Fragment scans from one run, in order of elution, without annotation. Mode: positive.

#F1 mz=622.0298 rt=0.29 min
<pre>
622.029 1000
540.007 334
245.938 136
558.020 111
281.955 82
475.987 76
283.918 71
164.936 68
473.950 68
212.916 65
331.214 65
252.927 62
287.952 62
588.686 62
231.907 60
262.937 60
333.950 60
371.028 60
414.956 60
269.944 57
279.031 57
413.978 57
</pre>

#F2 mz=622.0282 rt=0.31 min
<pre>
622.029 1000
540.006 112
610.372 56
455.985 53
289.957 49
183.953 41
245.938 41
287.949 41
126.997 36
478.992 36
239.992 34
243.942 34
274.887 34
305.053 34
579.006 34
102.055 32
186.960 32
395.975 32
413.983 32
416.972 30
229.919 28
244.923 28
</pre>

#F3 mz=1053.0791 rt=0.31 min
<pre>
132.077 1000
129.050 186
922.007 102
773.043 76
112.894 63
133.078 58
689.228 58
740.038 58
820.351 58
131.116 55
534.955 55
579.921 55
383.099 52
790.976 52
841.353 50
341.941 47
1006.967 44
</pre>

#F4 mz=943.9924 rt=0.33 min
<pre>
943.997 1000
535.023 66
541.784 63
461.027 58
892.961 55
682.521 47
739.025 47
740.529 47
778.360 47
402.930 44
499.437 44
786.184 44
398.074 38
877.782 36
822.012 33
</pre>

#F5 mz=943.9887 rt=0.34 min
<pre>
943.999 1000
403.026 175
511.520 171
602.059 161
235.032 152
466.011 147
538.677 147
693.404 138
658.606 134
692.271 124
652.389 120
384.000 115
539.969 115
762.517 111
415.955 106
478.764 106
495.087 106
747.943 101
348.039 92
541.967 92
583.785 92
783.576 92
</pre>

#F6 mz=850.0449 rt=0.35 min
<pre>
807.997 1000
808.993 227
246.921 139
299.922 126
451.949 104
112.056 83
250.858 83
583.424 81
319.932 78
548.936 76
708.127 73
159.027 71
186.090 68
574.050 68
696.938 68
163.062 63
256.965 63
707.651 63
324.932 56
678.113 56
696.984 56
349.069 53
</pre>

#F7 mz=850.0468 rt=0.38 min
<pre>
807.994 1000
850.036 341
675.982 280
563.982 140
693.954 133
544.941 114
288.003 110
407.920 110
583.967 106
673.093 106
757.768 102
808.985 102
392.034 99
774.983 99
221.951 95
452.928 95
137.008 91
250.908 91
319.772 91
471.968 91
831.135 87
231.074 83
</pre>

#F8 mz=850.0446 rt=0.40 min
<pre>
807.997 1000
850.048 411
809.005 220
431.908 88
657.013 88
675.965 86
805.556 83
276.967 73
288.013 68
450.474 64
173.999 59
431.949 57
563.953 57
590.950 57
299.919 55
493.943 55
509.849 55
190.941 51
543.984 51
615.961 51
153.004 48
780.499 48
</pre>

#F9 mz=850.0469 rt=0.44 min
<pre>
808.004 1000
850.040 438
809.014 241
245.927 144
359.938 124
471.957 103
276.033 100
655.974 88
305.152 85
693.967 79
240.995 76
129.051 74
521.906 74
563.967 74
324.925 71
210.922 68
677.986 68
653.988 62
307.979 59
371.033 59
483.001 59
620.703 59
</pre>

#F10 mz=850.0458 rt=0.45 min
<pre>
808.000 1000
850.048 525
809.001 153
471.959 91
317.947 88
662.933 81
291.941 68
319.932 68
457.379 68
269.155 65
563.951 62
757.430 62
655.939 60
676.070 60
206.917 57
245.933 57
320.897 57
396.914 57
431.953 57
540.780 57
675.970 52
655.995 49
</pre>

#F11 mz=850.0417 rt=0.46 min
<pre>
807.992 1000
850.042 331
675.977 204
809.015 147
319.921 139
809.979 92
352.906 82
431.963 82
469.411 82
807.428 72
231.081 70
285.903 70
589.984 67
523.939 65
246.084 62
665.876 62
391.928 60
697.445 60
336.061 57
509.517 57
660.771 57
727.599 57
</pre>

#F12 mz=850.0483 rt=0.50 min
<pre>
808.008 1000
850.039 162
809.005 157
246.917 120
675.968 108
254.973 86
546.964 83
243.941 81
316.060 69
450.023 69
500.996 69
247.933 66
583.975 59
315.936 51
383.055 51
350.886 49
485.947 49
811.012 49
382.930 47
594.028 47
656.000 47
676.962 47
</pre>

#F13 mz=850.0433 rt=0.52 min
<pre>
808.000 1000
850.045 302
809.001 221
291.080 86
422.903 75
677.001 67
787.986 64
257.139 62
642.467 60
353.959 56
563.960 56
341.130 54
356.971 54
479.999 54
595.183 54
388.984 52
543.970 52
620.091 52
809.753 52
810.010 52
370.980 49
806.162 49
</pre>

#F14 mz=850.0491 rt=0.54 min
<pre>
807.993 1000
809.018 217
246.924 131
523.965 99
563.948 99
808.976 96
694.975 89
237.965 86
675.985 86
808.253 83
575.071 76
655.970 76
159.023 73
451.954 73
524.959 73
676.995 73
155.001 70
426.891 70
847.474 70
672.833 67
808.120 67
247.918 64
</pre>

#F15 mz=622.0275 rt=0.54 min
<pre>
622.031 1000
540.008 119
413.966 64
245.937 62
247.934 49
267.940 46
248.989 40
204.975 39
269.969 34
228.975 33
331.952 32
537.776 31
202.008 30
350.964 28
371.045 28
255.988 26
354.720 25
243.943 24
295.258 24
572.950 24
329.943 23
345.991 23
</pre>

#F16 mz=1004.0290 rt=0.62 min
<pre>
943.992 1000
945.019 315
159.065 140
760.560 108
832.831 108
685.999 104
411.025 93
640.849 93
964.712 93
274.954 90
307.278 90
799.623 90
582.658 79
83.018 75
473.543 75
154.089 72
874.993 72
945.867 72
734.060 68
811.944 68
858.972 68
590.929 61
</pre>

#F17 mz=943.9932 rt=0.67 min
<pre>
943.995 1000
909.649 213
705.074 161
132.994 152
758.685 122
842.378 109
632.488 100
576.840 96
662.174 83
901.953 83
172.101 78
327.238 78
423.032 78
554.780 74
844.004 74
656.872 70
776.804 70
552.948 65
570.947 61
750.796 57
683.908 52
717.000 52
</pre>

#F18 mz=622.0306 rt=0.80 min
<pre>
622.028 1000
540.004 114
288.943 44
247.926 35
349.960 35
475.924 35
413.973 34
290.928 33
391.928 29
442.975 28
490.396 27
265.944 26
246.921 25
477.993 25
351.017 24
560.986 24
475.986 23
520.002 23
248.916 22
251.928 22
518.888 22
541.021 21
</pre>

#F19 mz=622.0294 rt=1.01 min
<pre>
622.028 1000
540.009 104
333.952 46
243.937 39
558.008 33
496.003 31
274.925 30
352.878 30
457.988 30
191.953 27
329.936 27
193.002 26
413.973 26
541.001 26
331.940 24
373.970 24
183.956 23
351.961 23
350.710 22
461.810 22
477.011 22
527.835 22
</pre>

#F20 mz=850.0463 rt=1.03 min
<pre>
808.003 1000
850.049 573
809.051 234
809.003 154
225.078 105
523.963 105
563.978 103
319.934 91
717.039 91
228.918 88
184.966 85
583.971 83
248.924 74
656.890 74
676.006 71
129.048 68
273.934 66
351.987 66
392.826 63
754.002 63
784.914 63
211.131 60
</pre>

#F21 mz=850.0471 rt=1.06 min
<pre>
807.996 1000
850.050 486
135.004 117
808.985 113
431.953 104
245.937 89
789.855 85
543.969 72
807.934 59
599.961 56
248.917 54
542.969 54
544.957 54
676.989 54
681.466 50
246.930 48
511.766 48
583.980 48
693.988 46
810.003 46
175.034 43
209.947 43
</pre>

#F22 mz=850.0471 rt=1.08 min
<pre>
808.007 1000
850.048 532
809.011 227
675.985 150
810.023 94
256.966 91
588.283 91
623.818 83
295.939 72
318.925 72
758.834 72
794.581 72
564.973 70
728.032 70
247.933 67
660.790 67
563.966 64
523.947 61
83.020 59
342.943 56
543.972 56
200.955 53
</pre>

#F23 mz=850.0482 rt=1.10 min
<pre>
807.995 1000
808.995 494
850.043 391
543.960 251
245.936 136
245.018 118
431.950 114
295.928 107
236.967 100
246.922 100
675.982 100
796.460 100
321.958 89
757.192 85
137.993 81
563.970 81
807.216 81
807.692 81
237.969 78
320.935 74
809.938 74
394.813 70
</pre>

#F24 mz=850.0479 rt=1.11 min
<pre>
808.006 1000
850.040 419
808.989 235
359.943 137
809.047 126
577.998 119
563.991 101
355.964 97
637.393 97
655.997 97
319.932 90
439.998 90
621.383 90
340.930 87
250.910 83
431.951 79
676.978 79
238.949 76
301.129 76
563.948 76
809.965 76
440.985 72
</pre>

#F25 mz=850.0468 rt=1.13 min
<pre>
807.997 1000
850.050 521
809.003 276
675.981 106
236.959 101
319.934 97
359.946 88
506.906 72
788.080 72
810.019 72
818.674 65
167.938 61
135.000 56
184.962 56
807.905 56
175.990 54
554.928 54
812.451 52
563.961 49
686.810 49
411.943 47
676.992 47
</pre>

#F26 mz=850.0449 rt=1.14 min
<pre>
807.998 1000
850.040 583
808.999 341
807.906 203
563.967 193
212.918 128
315.859 110
291.947 100
183.957 93
541.967 93
635.966 93
357.949 90
245.939 86
695.998 86
675.983 83
678.824 83
243.942 79
319.926 69
440.018 69
471.086 69
601.402 69
842.747 69
</pre>

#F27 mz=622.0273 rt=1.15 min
<pre>
622.028 1000
540.008 107
475.994 80
539.978 73
477.986 50
331.954 41
393.977 40
210.926 39
245.944 35
223.935 34
268.944 34
413.973 32
575.506 32
186.964 28
267.948 27
311.958 27
391.962 27
519.999 26
320.873 25
227.922 24
505.099 24
438.984 23
</pre>

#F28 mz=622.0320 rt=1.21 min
<pre>
622.029 1000
540.012 129
391.985 60
351.950 49
289.945 44
293.284 40
309.948 36
477.991 34
413.972 33
455.985 33
241.935 32
475.998 31
161.972 27
247.941 26
393.995 25
265.954 24
405.815 23
203.959 22
212.912 22
288.908 22
291.937 22
125.987 21
</pre>

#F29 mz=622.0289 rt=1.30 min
<pre>
622.031 1000
540.001 107
413.979 70
477.986 65
475.994 55
393.973 50
541.010 47
333.947 45
243.942 42
254.925 40
309.945 39
287.953 38
245.939 36
351.973 36
247.935 33
371.963 33
558.025 33
212.978 30
310.933 30
455.964 30
288.010 29
329.966 28
</pre>

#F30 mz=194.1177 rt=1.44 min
<pre>
194.121 1000
135.040 251
136.046 118
89.061 103
175.148 96
167.087 92
148.982 85
188.928 63
130.998 52
167.020 48
</pre>

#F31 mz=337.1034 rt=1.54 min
<pre>
337.105 1000
303.302 121
291.988 109
279.039 97
296.019 93
244.034 89
257.322 89
278.948 85
292.985 81
319.284 73
229.195 69
299.070 69
255.027 65
125.136 56
293.085 56
</pre>

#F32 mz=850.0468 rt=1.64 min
<pre>
808.004 1000
675.970 148
850.059 142
319.931 108
722.222 108
807.778 90
523.958 81
643.410 79
482.932 74
543.960 74
664.875 74
636.935 72
680.807 63
808.981 63
245.937 61
299.930 58
608.798 56
696.787 56
703.492 56
808.943 56
579.946 54
813.236 54
</pre>

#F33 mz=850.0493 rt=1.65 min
<pre>
807.995 1000
850.052 437
675.982 173
808.993 173
807.904 90
368.952 88
538.864 88
642.448 83
616.398 80
246.920 78
262.936 70
731.030 70
436.963 68
164.949 65
299.930 63
655.982 63
146.012 60
183.953 60
276.975 60
462.004 60
597.863 60
631.927 60
</pre>

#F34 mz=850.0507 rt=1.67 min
<pre>
808.005 1000
850.054 502
809.002 299
675.974 136
451.946 91
791.020 86
808.599 81
339.942 72
448.669 72
286.003 62
641.900 62
243.942 60
543.956 60
807.852 57
319.933 55
522.841 55
682.718 55
248.914 53
705.768 53
709.919 53
473.949 50
276.970 48
</pre>

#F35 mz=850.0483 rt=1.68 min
<pre>
808.001 1000
850.043 795
808.997 321
807.883 174
652.383 126
809.988 88
245.932 76
431.934 71
175.957 68
258.106 66
563.950 66
246.920 61
345.130 61
434.080 61
626.892 61
343.966 58
638.030 58
430.978 56
751.960 56
299.922 53
404.945 53
843.338 53
</pre>

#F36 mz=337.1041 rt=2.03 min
<pre>
337.103 1000
297.239 182
202.018 168
255.024 155
133.084 150
150.047 146
230.953 136
115.007 123
231.952 114
277.186 105
312.968 100
335.088 100
278.920 91
319.270 73
331.212 55
</pre>

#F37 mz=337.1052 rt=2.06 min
<pre>
337.106 1000
279.280 211
332.891 177
105.983 163
203.061 110
296.903 110
132.986 105
251.176 105
335.114 105
296.994 100
173.009 96
243.996 96
273.037 96
330.929 96
173.079 91
209.116 91
331.195 91
179.037 86
180.100 86
335.218 86
168.983 81
240.968 81
</pre>

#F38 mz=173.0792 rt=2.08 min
<pre>
173.079 1000
150.012 176
159.078 120
100.002 116
130.960 97
122.020 82
162.005 79
149.994 75
155.069 75
138.990 71
131.931 67
146.958 52
</pre>

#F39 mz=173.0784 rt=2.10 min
<pre>
173.080 1000
150.014 348
149.947 147
171.071 126
143.998 102
157.042 90
170.056 66
144.084 63
128.043 60
128.020 57
80.989 51
</pre>

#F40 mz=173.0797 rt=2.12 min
<pre>
173.082 1000
150.016 405
162.043 144
88.074 117
122.015 113
149.939 101
154.940 101
132.102 82
107.083 78
102.969 74
156.107 54
115.074 51
131.927 43
</pre>

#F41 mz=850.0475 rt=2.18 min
<pre>
808.002 1000
850.042 511
809.008 221
807.945 177
675.983 98
655.980 92
248.919 87
655.903 81
237.997 77
299.902 76
284.217 66
322.002 65
291.944 56
496.544 52
679.964 48
834.760 48
458.959 44
673.076 44
175.987 42
346.904 42
810.034 42
297.934 40
</pre>

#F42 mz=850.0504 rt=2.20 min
<pre>
807.996 1000
850.051 564
808.996 181
245.935 126
675.984 118
563.965 94
655.921 94
319.940 92
543.971 92
451.953 79
115.041 76
330.100 76
477.036 76
518.899 76
564.005 76
703.894 76
234.965 73
305.043 73
767.976 71
80.947 68
203.955 68
299.932 68
</pre>

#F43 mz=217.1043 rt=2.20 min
<pre>
217.104 1000
193.003 288
143.995 171
193.978 162
147.002 137
165.008 137
82.964 121
162.011 100
183.020 96
128.988 88
172.944 83
177.005 58
188.993 54
</pre>

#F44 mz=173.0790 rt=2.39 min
<pre>
173.080 1000
150.011 414
162.009 159
135.858 138
77.006 105
99.004 96
103.950 96
148.023 79
157.086 75
166.984 67
168.028 50
</pre>

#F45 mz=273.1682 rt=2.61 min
<pre>
273.165 1000
260.960 130
260.115 126
190.959 122
163.009 108
191.054 108
237.054 108
207.020 94
177.006 90
251.049 83
166.994 79
219.059 72
249.099 72
194.118 50
199.080 40
</pre>

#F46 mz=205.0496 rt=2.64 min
<pre>
205.052 1000
147.042 270
175.038 252
160.016 117
162.007 113
134.039 106
166.977 95
162.030 91
180.989 91
176.046 88
175.009 73
159.967 58
116.983 55
192.161 55
192.985 51
</pre>

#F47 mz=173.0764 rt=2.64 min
<pre>
173.077 1000
150.014 626
156.039 137
79.053 125
154.967 108
84.960 100
114.947 100
118.070 100
116.054 96
80.993 92
144.083 92
133.928 84
149.939 80
130.964 76
152.018 68
125.961 48
</pre>

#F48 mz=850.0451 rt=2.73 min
<pre>
807.991 1000
850.049 347
675.988 193
808.997 193
245.936 115
604.698 100
726.875 86
281.003 83
454.946 83
494.885 81
698.966 81
847.008 81
787.975 78
391.943 76
542.746 73
716.992 73
563.954 71
566.943 71
231.949 68
523.746 66
600.943 64
640.840 64
</pre>

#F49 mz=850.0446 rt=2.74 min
<pre>
808.001 1000
808.992 235
850.047 229
675.983 225
299.926 108
664.122 92
375.007 79
649.963 77
738.981 69
563.966 67
695.968 65
587.469 63
215.970 62
167.940 60
366.982 58
513.089 56
583.968 56
129.057 54
167.083 54
624.402 52
717.927 52
640.043 50
</pre>

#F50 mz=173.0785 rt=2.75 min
<pre>
173.079 1000
150.016 251
132.000 132
134.061 86
131.067 79
163.056 79
155.034 61
168.012 58
148.975 56
149.832 43
</pre>

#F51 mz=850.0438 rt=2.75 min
<pre>
808.007 1000
809.001 194
850.048 114
543.967 80
451.954 66
807.877 62
789.342 54
176.005 53
261.019 48
675.980 46
391.862 45
541.162 45
404.191 43
583.977 43
471.984 42
549.879 42
642.981 42
176.986 40
238.084 40
465.795 40
</pre>

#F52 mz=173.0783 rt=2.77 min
<pre>
173.077 1000
150.018 403
132.005 278
149.942 194
134.036 122
150.980 122
133.015 118
84.959 110
158.064 110
130.005 95
149.064 84
121.986 76
165.008 72
102.972 49
</pre>

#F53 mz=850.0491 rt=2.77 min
<pre>
808.004 1000
850.046 436
809.003 329
675.979 153
563.974 147
243.943 113
648.352 105
542.967 91
671.607 79
440.811 76
655.987 76
755.290 76
83.020 74
523.006 71
809.059 71
245.937 68
281.096 68
491.083 68
602.672 68
534.976 65
636.824 65
471.975 62
</pre>

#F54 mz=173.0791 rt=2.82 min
<pre>
173.078 1000
150.016 579
147.039 135
80.946 112
114.085 100
125.991 96
149.946 89
122.017 85
88.013 81
113.065 81
155.105 77
169.984 70
132.006 62
131.928 50
</pre>

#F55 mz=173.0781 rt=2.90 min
<pre>
173.079 1000
150.014 528
132.004 205
132.045 139
86.059 118
151.013 94
145.987 90
169.949 90
154.939 87
168.023 87
148.008 83
162.004 83
170.046 83
167.947 76
88.014 73
146.062 73
</pre>

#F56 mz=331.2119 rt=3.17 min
<pre>
331.208 1000
149.057 117
218.951 88
315.116 80
318.016 75
307.213 65
265.044 60
264.051 57
329.310 57
286.003 55
290.144 55
273.089 52
241.003 50
283.078 50
131.006 47
198.986 45
253.178 45
195.933 43
329.240 43
</pre>

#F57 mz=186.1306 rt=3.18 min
<pre>
181.125 1000
163.114 995
182.129 367
145.111 246
146.117 211
75.024 196
107.050 156
168.113 151
98.982 141
147.045 136
149.013 131
163.088 126
180.018 126
164.117 116
181.017 116
181.944 111
143.959 101
149.996 85
157.990 85
118.078 80
135.086 70
</pre>

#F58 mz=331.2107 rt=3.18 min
<pre>
331.210 1000
329.195 202
149.058 117
206.012 43
101.096 36
140.041 35
304.948 34
98.987 32
247.083 31
188.120 27
223.119 26
204.952 24
266.216 24
150.060 23
159.078 21
329.234 17
243.013 16
293.209 16
</pre>

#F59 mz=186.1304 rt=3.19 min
<pre>
163.115 1000
181.125 649
186.131 451
145.104 388
127.096 187
181.017 179
181.101 142
182.128 138
147.080 116
135.083 112
135.928 112
82.065 104
145.006 104
164.064 104
130.040 101
134.010 101
76.997 97
164.112 97
125.977 93
165.042 93
117.976 90
121.068 86
</pre>

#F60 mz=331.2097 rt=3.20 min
<pre>
331.211 1000
149.063 111
329.192 68
230.972 63
205.961 61
239.119 61
245.089 60
205.101 56
246.163 56
307.211 51
267.080 49
177.055 47
194.884 46
158.024 44
256.006 44
277.022 44
329.100 44
228.909 42
251.950 42
311.042 39
265.998 37
287.936 37
</pre>

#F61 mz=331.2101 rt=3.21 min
<pre>
331.208 1000
149.055 175
329.196 172
184.031 87
165.016 85
228.978 79
307.219 79
125.099 74
227.036 74
313.223 74
263.060 68
240.048 66
157.086 63
172.111 60
207.003 57
295.161 55
313.183 55
264.066 49
293.091 49
311.075 49
271.083 44
308.006 44
</pre>

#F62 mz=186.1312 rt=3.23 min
<pre>
163.116 1000
181.125 279
164.118 169
95.019 88
163.057 83
146.106 78
143.988 76
125.984 73
162.016 71
111.049 66
181.096 66
163.076 56
165.119 56
182.126 56
79.055 54
128.091 54
100.069 51
167.106 51
127.090 49
163.935 46
93.035 44
</pre>

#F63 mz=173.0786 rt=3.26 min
<pre>
173.080 1000
150.013 398
131.900 134
167.950 124
76.999 108
98.987 102
122.025 99
153.050 89
167.024 83
93.071 76
156.985 67
84.936 54
132.982 38
</pre>

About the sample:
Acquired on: maXis
This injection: run type: blank
Dataset: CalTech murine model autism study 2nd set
